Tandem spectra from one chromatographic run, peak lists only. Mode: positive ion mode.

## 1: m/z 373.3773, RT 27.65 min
187.149  22 / 255.289  13 / 261.234  10 / 275.106  20 / 303.191  17 / 313.171  15 / 315.085  18 / 328.262  12 / 355.274  100 / 357.099  52

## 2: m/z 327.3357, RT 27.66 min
250.903  12 / 267.220  4 / 310.258  11 / 311.270  100

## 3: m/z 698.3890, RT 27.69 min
120.966  6 / 135.080  16 / 149.095  8 / 191.143  100 / 369.182  7 / 541.157  6 / 578.518  11 / 597.218  23 / 600.497  6 / 653.280  16

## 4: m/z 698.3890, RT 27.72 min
452.202  12 / 508.362  44 / 557.424  30 / 577.496  14 / 599.609  65 / 600.579  63 / 642.358  85 / 653.436  100 / 680.505  40 / 681.254  18

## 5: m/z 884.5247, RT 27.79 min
95.085  6 / 124.937  6 / 167.980  8 / 184.073  100 / 341.304  20 / 359.143  8 / 465.235  14 / 513.232  19 / 717.445  11 / 797.506  46

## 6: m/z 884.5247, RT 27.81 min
681.628  14 / 699.561  48 / 743.602  8 / 797.642  100 / 825.591  11 / 841.583  6 / 848.638  17 / 852.658  8 / 866.618  96 / 867.360  10

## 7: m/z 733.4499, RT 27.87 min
184.049  66 / 468.103  30 / 575.431  30 / 592.488  34 / 645.539  48 / 647.590  100 / 655.445  30 / 690.407  40 / 715.237  77 / 715.909  38

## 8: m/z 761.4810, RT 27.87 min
135.080  8 / 149.095  5 / 151.075  30 / 184.073  74 / 185.076  8 / 191.142  100 / 207.137  31 / 452.217  5

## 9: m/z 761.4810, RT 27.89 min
184.100  6 / 207.054  8 / 410.135  7 / 548.203  11 / 642.399  5 / 660.280  11 / 698.402  87 / 716.429  100 / 743.531  5

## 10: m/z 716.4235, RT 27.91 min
151.103  7 / 191.143  6 / 207.089  57 / 285.163  8 / 410.188  100 / 508.523  9 / 548.072  55 / 604.346  25 / 660.384  36 / 698.287  10

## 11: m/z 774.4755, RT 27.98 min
184.052  13 / 496.411  18 / 674.364  16 / 676.615  8 / 689.346  8 / 714.516  9 / 715.527  16 / 738.585  13 / 756.470  100 / 774.471  62

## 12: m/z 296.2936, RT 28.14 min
156.097  6 / 170.152  6 / 184.187  8 / 198.125  6 / 243.211  7 / 247.276  9 / 261.239  24 / 265.267  9 / 278.190  20 / 279.216  100

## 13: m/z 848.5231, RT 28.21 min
533.421  28 / 563.501  20 / 571.505  24 / 577.573  19 / 663.619  24 / 668.433  20 / 694.443  38 / 704.505  35 / 707.510  57 / 830.554  100

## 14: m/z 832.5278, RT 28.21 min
155.010  7 / 184.073  100 / 185.076  12 / 255.173  9 / 315.194  8 / 340.225  7 / 341.303  38 / 358.237  9 / 395.315  10 / 745.474  15

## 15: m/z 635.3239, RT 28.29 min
219.096  21 / 241.139  7 / 271.048  5 / 467.271  9 / 523.254  20 / 579.240  100

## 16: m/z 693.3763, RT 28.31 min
437.196  38 / 450.883  32 / 505.376  51 / 541.611  36 / 558.389  27 / 568.432  32 / 569.617  29 / 633.250  42 / 674.630  75 / 675.516  100

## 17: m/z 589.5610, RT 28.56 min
255.038  5 / 306.177  100 / 307.165  10 / 369.253  5 / 405.248  7 / 448.124  7 / 529.423  5 / 544.747  8 / 571.397  14 / 572.579  10

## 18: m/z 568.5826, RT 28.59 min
284.293  60 / 285.297  100 / 286.300  42

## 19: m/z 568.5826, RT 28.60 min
284.270  55 / 285.255  100 / 286.275  54

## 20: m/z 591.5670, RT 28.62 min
279.174  25 / 306.343  17 / 307.343  51 / 308.297  38 / 393.297  25 / 505.660  23 / 517.703  17 / 556.639  16 / 573.431  100 / 574.427  82

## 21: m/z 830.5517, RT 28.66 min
183.988  15 / 362.183  6 / 496.304  10 / 634.517  5 / 771.513  6 / 794.533  10 / 812.529  100 / 813.259  4

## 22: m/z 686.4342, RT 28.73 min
402.193  9 / 421.212  12 / 545.400  100 / 546.506  58 / 560.482  9 / 601.349  11 / 631.198  22 / 644.293  10 / 654.347  8 / 668.489  8

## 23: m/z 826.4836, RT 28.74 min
184.073  100 / 220.052  4 / 303.125  7 / 505.307  5 / 643.422  17 / 684.341  6 / 767.414  28

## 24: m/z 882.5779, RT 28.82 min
184.048  11 / 697.506  18 / 766.536  8 / 795.465  5 / 823.547  4 / 846.560  43 / 863.906  5 / 864.563  100

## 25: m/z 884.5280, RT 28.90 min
184.006  9 / 650.396  6 / 699.523  23 / 797.451  37 / 825.594  12 / 847.522  14 / 848.530  39 / 852.596  9 / 865.666  27 / 866.626  100

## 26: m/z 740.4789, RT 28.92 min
184.007  30 / 522.255  30 / 599.557  42 / 617.532  42 / 623.608  35 / 641.575  78 / 642.548  35 / 654.785  22 / 681.681  46 / 722.554  100

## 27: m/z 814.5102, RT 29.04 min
183.958  12 / 341.309  11 / 647.552  10 / 673.547  71 / 727.402  81 / 755.323  68 / 771.498  16 / 778.674  10 / 796.545  100 / 797.654  11

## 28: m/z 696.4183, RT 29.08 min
356.104  17 / 412.204  51 / 430.241  63 / 547.389  80 / 555.420  9 / 598.440  100 / 611.163  11 / 616.623  32 / 677.602  12 / 678.529  22

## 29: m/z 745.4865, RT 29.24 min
191.010  52 / 410.193  22 / 508.338  7 / 532.272  24 / 554.156  19 / 555.290  26 / 588.344  31 / 644.295  79 / 647.526  12 / 700.407  100

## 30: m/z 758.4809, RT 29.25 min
133.086  13 / 149.044  24 / 184.073  100 / 221.082  13 / 227.200  36 / 255.230  41 / 281.051  20 / 299.061  28 / 355.071  16 / 359.028  25

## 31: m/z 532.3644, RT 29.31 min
135.080  12 / 149.096  9 / 163.147  4 / 191.142  51 / 213.124  53 / 319.108  20 / 369.334  7 / 375.171  100 / 431.233  15 / 489.294  8

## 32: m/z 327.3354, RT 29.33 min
98.984  100 / 164.920  10 / 174.992  32 / 201.159  4 / 215.070  6 / 251.000  6 / 299.259  5 / 323.348  4

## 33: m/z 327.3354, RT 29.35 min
113.000  5 / 174.943  9 / 245.028  5 / 250.900  100 / 267.159  7 / 281.231  21 / 282.125  6 / 285.150  6 / 299.174  7 / 309.309  32

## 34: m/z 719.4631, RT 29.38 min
135.080  14 / 136.083  6 / 149.096  6 / 163.148  5 / 184.073  5 / 191.142  100 / 192.146  80 / 193.149  16 / 621.484  4 / 719.460  36

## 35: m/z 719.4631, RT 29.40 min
410.867  12 / 463.326  34 / 531.555  14 / 534.366  20 / 621.536  100 / 646.335  12 / 675.728  29 / 700.818  13 / 701.701  22 / 702.492  77

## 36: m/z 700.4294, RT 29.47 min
191.100  10 / 264.179  16 / 410.305  17 / 482.249  100 / 532.157  12 / 588.347  15 / 602.466  11 / 643.635  13 / 644.419  36 / 682.608  14

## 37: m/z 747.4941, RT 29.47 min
142.948  9 / 184.073  29 / 191.142  43 / 192.146  39 / 463.219  30 / 464.221  8 / 465.232  16 / 627.531  9 / 649.515  33 / 747.487  100

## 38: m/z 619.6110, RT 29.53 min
336.038  27 / 341.384  25 / 353.025  30 / 359.260  21 / 463.357  21 / 471.477  34 / 574.909  58 / 576.091  36 / 601.521  100 / 602.597  46

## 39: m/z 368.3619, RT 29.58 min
256.207  8 / 294.180  9 / 305.239  6 / 323.254  14 / 326.984  36 / 333.267  15 / 336.389  31 / 338.388  29 / 350.286  100 / 351.228  32

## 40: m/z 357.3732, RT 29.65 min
101.097  5 / 115.039  100 / 128.953  22 / 154.918  6 / 269.291  6 / 287.006  18 / 288.006  6 / 307.803  5

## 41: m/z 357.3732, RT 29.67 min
115.085  52 / 133.040  11 / 227.106  24 / 245.072  100 / 255.148  13 / 283.224  34 / 298.186  11 / 312.180  18 / 339.279  85 / 340.355  20

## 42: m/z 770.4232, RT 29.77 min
223.046  10 / 341.327  5 / 548.346  18 / 629.530  17 / 647.434  10 / 727.425  100 / 753.499  6

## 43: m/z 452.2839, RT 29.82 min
124.018  38 / 128.953  64 / 142.938  100 / 274.927  33 / 297.907  34 / 357.740  36 / 371.083  37

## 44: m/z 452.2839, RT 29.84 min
191.128  17 / 258.291  17 / 366.914  37 / 391.339  13 / 392.288  24 / 406.381  13 / 407.274  100 / 434.237  70 / 435.370  38 / 436.244  22

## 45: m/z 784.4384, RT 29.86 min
222.998  8 / 562.348  34 / 643.531  10 / 661.465  14 / 741.413  100 / 767.612  8

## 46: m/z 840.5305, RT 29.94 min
310.365  5 / 341.263  9 / 655.582  8 / 663.604  7 / 681.562  6 / 699.582  12 / 779.484  6 / 797.592  5 / 804.522  18 / 822.541  100

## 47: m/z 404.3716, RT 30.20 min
137.018  32 / 138.021  4 / 321.217  5 / 329.242  18 / 330.245  100 / 387.264  8

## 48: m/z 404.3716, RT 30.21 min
136.914  13 / 321.294  6 / 329.327  17 / 330.186  100 / 386.266  9 / 387.240  16

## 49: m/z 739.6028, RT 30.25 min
598.459  43 / 641.720  100 / 654.446  32 / 665.944  36 / 671.554  29 / 679.400  36 / 680.948  41 / 721.656  59 / 722.553  43 / 730.455  57

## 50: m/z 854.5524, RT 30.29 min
183.997  16 / 496.391  15 / 618.470  6 / 620.459  6 / 636.443  17 / 713.543  9 / 767.484  6 / 811.543  9 / 818.518  16 / 836.549  100

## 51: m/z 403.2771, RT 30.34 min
137.018  27 / 206.073  7 / 320.213  13 / 329.242  100 / 386.260  15

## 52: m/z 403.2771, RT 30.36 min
137.053  16 / 206.076  6 / 320.175  14 / 329.218  100 / 386.242  29

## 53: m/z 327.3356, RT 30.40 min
174.962  10 / 239.224  16 / 250.973  100 / 267.048  5 / 281.262  14 / 309.229  35

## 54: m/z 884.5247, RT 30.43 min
184.073  100 / 341.304  15 / 797.505  19

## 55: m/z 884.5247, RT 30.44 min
526.417  7 / 600.286  9 / 624.539  8 / 681.635  8 / 699.608  28 / 797.557  67 / 825.619  12 / 848.768  13 / 852.592  15 / 866.554  100

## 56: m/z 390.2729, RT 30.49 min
170.090  6 / 171.094  6 / 206.056  16 / 207.110  14 / 306.241  17 / 307.176  36 / 372.254  9 / 373.243  100

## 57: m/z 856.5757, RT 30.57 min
184.029  8 / 660.467  4 / 715.612  4 / 733.497  4 / 769.521  16 / 813.478  6 / 820.543  36 / 838.537  100

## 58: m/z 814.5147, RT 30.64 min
142.025  6 / 184.073  100 / 207.998  11 / 315.194  7 / 339.288  8 / 341.304  27 / 395.315  10 / 629.405  5 / 673.505  18 / 727.381  8

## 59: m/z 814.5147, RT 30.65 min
629.565  19 / 655.490  7 / 673.586  60 / 714.639  8 / 727.510  54 / 753.531  7 / 755.564  11 / 771.278  13 / 778.638  8 / 796.555  100

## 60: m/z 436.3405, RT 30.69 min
98.984  100 / 128.953  8 / 149.023  6 / 154.123  7 / 171.149  4 / 210.950  16 / 212.944  8 / 251.046  7 / 418.293  6

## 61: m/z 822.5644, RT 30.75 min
183.966  100 / 390.320  7 / 637.616  7 / 681.453  28 / 699.658  8 / 763.400  12 / 779.565  14 / 786.643  6 / 804.549  43 / 822.560  44

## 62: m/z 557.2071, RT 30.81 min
183.114  10 / 339.948  10 / 540.084  100

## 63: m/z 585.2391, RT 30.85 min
340.376  13 / 341.248  17 / 473.539  15 / 521.435  100 / 522.458  84 / 539.626  41 / 540.471  34 / 567.497  70 / 568.491  23 / 576.921  69

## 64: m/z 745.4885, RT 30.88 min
184.038  7 / 219.063  100 / 647.589  10 / 672.382  12 / 689.390  8 / 715.349  5 / 727.001  4 / 727.694  23 / 728.495  25

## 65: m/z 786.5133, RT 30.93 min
103.080  8 / 184.073  100 / 208.070  12 / 240.988  7 / 246.088  7 / 262.769  8 / 341.301  11 / 431.656  7 / 645.494  10 / 743.401  21

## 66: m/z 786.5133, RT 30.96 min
433.351  20 / 562.407  25 / 601.468  13 / 645.567  70 / 663.502  18 / 727.570  13 / 742.657  13 / 743.549  100 / 768.557  31 / 769.488  14

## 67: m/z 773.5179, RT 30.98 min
225.034  7 / 548.259  7 / 549.403  16 / 632.419  12 / 650.444  11 / 675.564  8 / 729.355  10 / 730.378  100 / 755.468  8 / 756.568  40

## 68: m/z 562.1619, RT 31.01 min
109.100  6 / 128.953  6 / 194.113  6 / 270.242  9 / 334.233  10 / 361.283  100 / 362.286  17 / 504.212  7 / 505.219  21 / 562.164  34

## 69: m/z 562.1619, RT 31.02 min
334.237  13 / 361.298  100 / 362.275  39 / 390.260  11 / 498.892  18 / 501.390  15 / 504.557  20 / 505.373  28 / 543.614  34 / 544.560  60

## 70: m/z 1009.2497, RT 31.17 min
923.556  47 / 924.390  55 / 947.641  34 / 948.542  30 / 950.551  100 / 951.350  57 / 965.622  26 / 970.487  26 / 990.926  47 / 991.820  65

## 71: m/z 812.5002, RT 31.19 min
207.984  17 / 578.370  30 / 605.675  14 / 627.504  27 / 653.591  12 / 671.516  34 / 714.541  17 / 725.601  16 / 769.511  24 / 794.514  100

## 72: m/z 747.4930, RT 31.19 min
120.966  4 / 163.112  5 / 184.073  70 / 219.173  48 / 220.177  41 / 221.180  12 / 463.215  10 / 627.530  8 / 649.514  38 / 747.489  100

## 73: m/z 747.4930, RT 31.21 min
184.113  6 / 220.197  3 / 463.260  8 / 465.260  5 / 604.525  5 / 649.627  63 / 704.324  4 / 728.793  7 / 729.691  11 / 747.494  100

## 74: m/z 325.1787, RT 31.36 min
163.126  5 / 185.136  6 / 212.253  9 / 213.120  7 / 254.274  6 / 269.117  11 / 289.286  37 / 290.360  39 / 307.286  88 / 308.257  100

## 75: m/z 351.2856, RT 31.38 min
151.135  6 / 237.212  6 / 291.323  7 / 305.191  6 / 307.881  10 / 310.337  6 / 315.197  9 / 323.329  8 / 333.313  100 / 334.235  23

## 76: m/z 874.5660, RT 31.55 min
184.047  25 / 678.565  16 / 689.556  12 / 733.581  11 / 787.393  13 / 814.620  9 / 815.556  30 / 820.707  11 / 838.554  27 / 856.571  100

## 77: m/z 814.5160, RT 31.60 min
184.073  99 / 217.122  16 / 297.184  16 / 315.195  34 / 341.304  100 / 395.314  13 / 631.490  32 / 655.492  21 / 673.503  54 / 814.527  13

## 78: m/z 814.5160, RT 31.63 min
591.540  10 / 629.526  14 / 655.598  13 / 673.532  100 / 674.555  11 / 727.414  69 / 755.583  37 / 771.592  19 / 778.669  14 / 796.595  95

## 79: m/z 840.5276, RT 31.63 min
184.073  100 / 207.997  16 / 294.315  5 / 341.304  29 / 557.419  5 / 657.507  8 / 681.507  12 / 699.517  12

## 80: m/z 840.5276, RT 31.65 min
341.292  6 / 655.592  6 / 663.586  6 / 681.598  6 / 699.577  32 / 740.596  13 / 781.550  13 / 797.547  17 / 804.532  17 / 822.522  100

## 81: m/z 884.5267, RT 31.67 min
184.073  100 / 185.076  4 / 341.304  18 / 421.196  7 / 508.278  4 / 600.229  7 / 701.461  5 / 796.445  9 / 797.505  27 / 866.487  6

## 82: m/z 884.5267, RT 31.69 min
600.331  6 / 699.532  19 / 796.483  20 / 797.549  47 / 824.667  5 / 825.503  20 / 848.531  13 / 852.492  5 / 866.547  88 / 884.518  100

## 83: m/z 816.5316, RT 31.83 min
184.073  100 / 341.304  27 / 342.306  8 / 657.506  7 / 675.523  9 / 729.379  7 / 780.511  5

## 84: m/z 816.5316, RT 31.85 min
631.349  25 / 649.484  12 / 657.518  10 / 675.609  47 / 718.608  14 / 729.440  56 / 757.480  19 / 773.526  18 / 780.676  16 / 798.561  100

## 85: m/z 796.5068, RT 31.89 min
184.073  100 / 266.284  8 / 315.194  4 / 341.303  5 / 364.261  7 / 613.480  10 / 655.490  7

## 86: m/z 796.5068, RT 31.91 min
184.090  14 / 491.571  20 / 637.581  12 / 655.581  52 / 680.546  17 / 698.544  21 / 737.494  98 / 753.381  47 / 760.700  17 / 778.497  100

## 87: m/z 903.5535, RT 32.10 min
718.554  8 / 815.777  17 / 816.504  100 / 817.526  23 / 818.512  11 / 844.579  16 / 845.572  8 / 859.802  8 / 885.745  12 / 903.561  71

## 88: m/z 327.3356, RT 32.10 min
98.984  100 / 142.914  4 / 153.070  9 / 164.920  21 / 174.992  23 / 215.070  5 / 229.101  7 / 233.036  20 / 251.044  10 / 266.987  7

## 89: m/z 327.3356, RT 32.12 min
175.003  10 / 250.971  100 / 253.110  5 / 255.279  4 / 267.047  8 / 268.078  6 / 281.254  17 / 309.159  19 / 310.296  6

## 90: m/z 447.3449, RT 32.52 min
141.133  11 / 289.095  14 / 307.235  8 / 308.312  7 / 362.009  4 / 389.043  5 / 429.315  100 / 430.327  30 / 431.253  12

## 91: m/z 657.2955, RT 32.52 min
112.889  40 / 128.954  100 / 166.994  42 / 190.895  37 / 281.059  41 / 289.227  35 / 329.005  49 / 365.653  39 / 437.071  34 / 498.458  37

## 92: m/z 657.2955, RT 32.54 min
291.981  25 / 299.276  25 / 341.341  75 / 373.314  33 / 571.868  48 / 597.369  27 / 599.421  24 / 613.293  37 / 622.271  31 / 639.531  100

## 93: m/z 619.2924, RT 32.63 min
361.235  10 / 417.242  8 / 473.185  5 / 507.173  13 / 563.271  66 / 589.260  100

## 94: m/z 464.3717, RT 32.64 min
171.138  9 / 208.069  24 / 209.073  15 / 322.309  16 / 323.313  47 / 363.244  15 / 380.252  23 / 381.255  100 / 446.318  43 / 447.302  62

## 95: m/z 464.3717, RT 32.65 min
209.168  5 / 322.262  9 / 323.273  24 / 363.300  6 / 380.232  7 / 381.292  19 / 419.310  12 / 446.309  89 / 447.311  100 / 448.268  6

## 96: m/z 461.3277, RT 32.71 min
206.013  5 / 208.004  8 / 322.299  37 / 360.241  10 / 378.264  26 / 443.300  73 / 444.275  100 / 444.980  4 / 461.324  28

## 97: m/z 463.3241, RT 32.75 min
208.001  5 / 210.020  6 / 322.307  28 / 323.289  13 / 362.254  7 / 379.249  9 / 380.257  19 / 444.367  33 / 445.325  100 / 446.265  75

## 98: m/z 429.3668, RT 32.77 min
98.984  100 / 149.045  5 / 206.073  10 / 208.952  21 / 341.017  6 / 346.229  7 / 359.028  9 / 412.276  9

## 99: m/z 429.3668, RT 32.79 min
208.836  10 / 318.860  100 / 340.879  18 / 346.200  4 / 412.250  10

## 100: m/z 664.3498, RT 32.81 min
221.280  17 / 396.267  82 / 579.107  59 / 606.186  18 / 608.538  100 / 619.319  82 / 628.408  18 / 646.604  44 / 647.456  28 / 655.142  32

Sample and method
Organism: Mus musculus
MS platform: LTQ Orbitrap Velos
Extract: MPLEx chloroform/methanol, lipid phase
Strain: C57BL/6J
Treatment: wild-type West Nile virus
Material: brain cortex
Time: 1 days
Method: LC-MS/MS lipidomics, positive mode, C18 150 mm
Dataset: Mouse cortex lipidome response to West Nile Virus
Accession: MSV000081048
